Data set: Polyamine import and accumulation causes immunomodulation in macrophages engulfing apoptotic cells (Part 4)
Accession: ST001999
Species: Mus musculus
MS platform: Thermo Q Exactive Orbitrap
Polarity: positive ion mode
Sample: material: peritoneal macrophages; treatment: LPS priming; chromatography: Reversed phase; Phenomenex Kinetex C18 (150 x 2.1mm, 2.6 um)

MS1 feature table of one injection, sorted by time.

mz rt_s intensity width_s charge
389.883 46 1.2e5 5 -
430.861 46 1.0e5 5 -
332.884 46 9.6e4 6 -
160.060 46 5.3e4 1 -
143.081 46 5.1e5 66 -
136.076 46 5.1e5 75 -
128.071 46 4.5e5 75 -
72.045 46 2.9e5 68 -
146.980 46 2.8e5 5 -
304.929 46 7.3e4 5 -
268.820 46 6.2e4 5 -
153.077 46 5.5e4 3 -
178.086 46 4.8e4 4 -
234.907 46 4.0e4 4 -
291.906 46 6.3e5 7 -
70.066 46 6.0e5 71 -
275.934 46 4.6e5 9 -
198.010 46 3.7e5 7 -
231.903 46 2.9e5 11 -
316.960 46 2.4e5 6 -
260.010 46 1.3e5 7 -
200.007 46 1.1e5 8 -
256.889 46 6.5e4 6 -
293.906 46 6.0e4 5 -
211.169 46 5.7e4 26 -
211.131 46 5.4e4 4 -
186.112 46 5.3e4 5 -
383.825 46 4.3e4 3 -
99.014 47 8.3e4 4 -
85.060 47 5.9e4 6 -
255.231 47 9.1e4 61 -
293.944 47 8.7e4 8 -
225.955 47 6.2e4 6 -
219.174 47 4.3e4 2 -
170.009 47 4.9e5 10 -
158.981 47 2.6e5 13 -
174.994 47 2.0e5 16 -
122.060 47 1.5e5 75 -
73.085 47 1.1e5 11 -
147.031 47 9.4e4 18 -
185.153 47 7.9e4 58 -
348.069 47 5.2e4 4 -
187.132 47 4.0e4 3 -
117.102 48 3.1e5 7 -
203.974 48 1.7e5 8 -
186.008 48 7.9e4 11 -
130.018 48 7.8e4 9 -
211.983 48 7.4e4 7 -
226.959 48 6.0e4 4 -
169.013 48 5.4e4 4 -
115.087 48 2.3e5 75 -
106.087 48 1.1e5 5 -
247.979 48 9.1e4 9 -
209.987 48 6.8e4 14 -
349.053 48 6.0e4 5 -
203.006 48 4.6e4 4 -
111.092 49 3.5e5 10 -
104.071 49 2.9e5 63 -
99.014 49 1.6e5 2 -
168.982 49 1.3e5 11 -
155.993 49 1.1e5 4 -
238.952 49 1.1e5 10 -
147.984 49 7.2e4 7 -
224.963 49 6.9e4 6 -
99.092 49 6.7e4 8 -
117.955 49 6.4e4 14 -
229.906 49 1.0e6 9 -
156.984 49 8.5e5 9 -
234.956 49 7.4e5 14 1
177.957 49 3.7e5 12 -
97.534 49 3.5e5 7 -
105.520 49 2.6e5 7 -
169.006 49 2.3e5 7 -
224.948 49 1.8e5 10 -
115.958 49 1.8e5 16 -
184.933 49 1.8e5 13 -
210.009 49 1.4e5 10 -
209.983 49 1.4e5 6 -
119.082 49 1.2e5 7 -
186.930 49 1.2e5 11 -
252.943 49 1.0e5 18 -
196.909 49 9.5e4 8 -
198.906 49 9.1e4 8 -
132.984 49 7.5e4 12 -
176.991 49 6.7e4 12 -
138.495 49 6.7e4 19 -
205.971 49 6.1e4 9 -
112.007 49 5.8e4 4 -
227.911 49 5.6e4 6 -
160.977 49 5.5e4 8 -
136.931 49 4.8e4 6 -
232.961 49 4.8e4 5 -
192.032 49 4.8e4 6 -
127.979 49 4.1e5 8 -
160.097 49 3.8e5 65 -
168.960 49 3.0e5 8 -
193.930 49 3.0e5 13 -
223.963 49 2.2e5 13 -
170.957 49 1.8e5 9 -
205.003 49 9.5e4 7 -
228.898 49 7.5e4 14 -
201.985 49 5.3e4 5 -
145.990 50 3.3e5 7 -
158.012 50 1.9e5 9 -
264.989 50 1.1e5 9 -
106.520 50 8.1e4 6 -
142.991 50 7.1e4 13 -
145.086 50 4.6e4 5 -
308.090 50 5.0e5 3 1
204.123 50 1.7e5 3 -
173.985 50 1.5e5 8 -
86.026 50 1.2e5 4 -
134.039 50 7.2e4 7 -
214.987 50 5.4e4 8 -
374.041 50 4.8e4 2 -
99.014 50 1.9e5 2 -
120.066 50 1.2e5 6 -
180.958 50 7.9e4 7 -
145.097 50 7.8e4 60 -
159.102 50 5.4e4 15 -
134.081 50 5.0e4 6 -
140.988 50 4.9e4 6 -
137.046 51 3.4e5 3 -
148.043 51 9.8e4 3 -
163.956 51 9.3e4 8 -
175.942 51 7.4e4 15 -
241.973 51 5.9e4 9 -
136.035 51 5.8e4 8 -
186.971 51 5.6e4 12 -
170.117 51 5.2e4 2 -
106.539 51 1.7e5 6 -
95.032 51 1.0e5 8 -
166.053 51 6.4e4 1 -
210.060 51 5.2e4 2 -
215.016 51 7.9e4 4 -
175.107 51 5.9e4 2 -
95.061 51 5.6e4 8 -
116.986 51 5.2e4 5 -
135.053 51 4.9e4 3 -
144.065 52 4.3e5 63 -
139.050 52 4.3e5 2 -
121.040 52 2.8e5 2 -
182.029 52 2.5e5 9 -
99.014 52 2.1e5 2 -
140.996 52 1.8e5 14 -
186.993 52 1.1e5 8 -
124.097 52 7.5e4 2 -
162.992 52 6.8e4 7 -
130.050 52 8.5e5 3 -
195.968 52 5.4e5 12 -
87.056 52 1.4e5 59 -
86.026 52 1.1e5 3 -
151.978 52 6.7e4 13 -
126.990 52 6.4e4 3 -
121.101 52 4.6e4 9 -
158.081 52 1.2e6 64 -
214.003 52 5.5e5 13 -
110.522 52 3.4e5 7 -
268.103 52 3.2e5 2 -
133.968 52 2.4e5 11 -
124.051 52 2.2e5 72 -
182.081 52 2.1e5 6 -
211.940 52 1.7e5 14 -
238.927 52 1.4e5 15 -
170.981 52 1.3e5 11 -
176.952 52 9.7e4 18 -
135.965 52 6.7e4 16 -
178.949 52 4.9e4 7 -
159.076 52 4.8e4 6 -
116.972 52 4.5e4 3 -
167.982 52 4.0e4 3 -
199.169 53 8.6e4 59 -
143.154 53 8.3e4 43 -
126.989 53 7.5e4 4 -
154.097 53 5.2e4 4 -
126.956 53 4.7e4 3 -
131.070 53 3.9e4 3 -
239.935 54 7.5e4 14 -
187.107 54 3.7e4 2 -
128.951 54 7.6e5 14 -
169.977 54 6.9e5 18 -
99.014 54 2.9e5 2 -
190.987 54 2.4e5 11 -
146.961 54 2.1e5 13 -
155.081 54 8.8e4 62 -
126.989 54 7.7e4 5 -
173.980 54 7.5e4 11 -
85.051 54 7.0e4 31 -
208.004 54 6.8e4 18 -
119.086 54 5.5e4 11 -
149.953 54 4.8e4 11 -
96.056 54 4.5e4 3 -
140.962 54 4.4e4 2 -
142.962 54 4.3e4 2 -
110.522 55 4.3e5 2 -
114.972 55 8.0e4 16 -
227.200 55 7.7e4 58 -
110.519 55 7.0e4 17 -
153.127 55 5.5e4 28 -
96.961 55 4.5e4 2 -
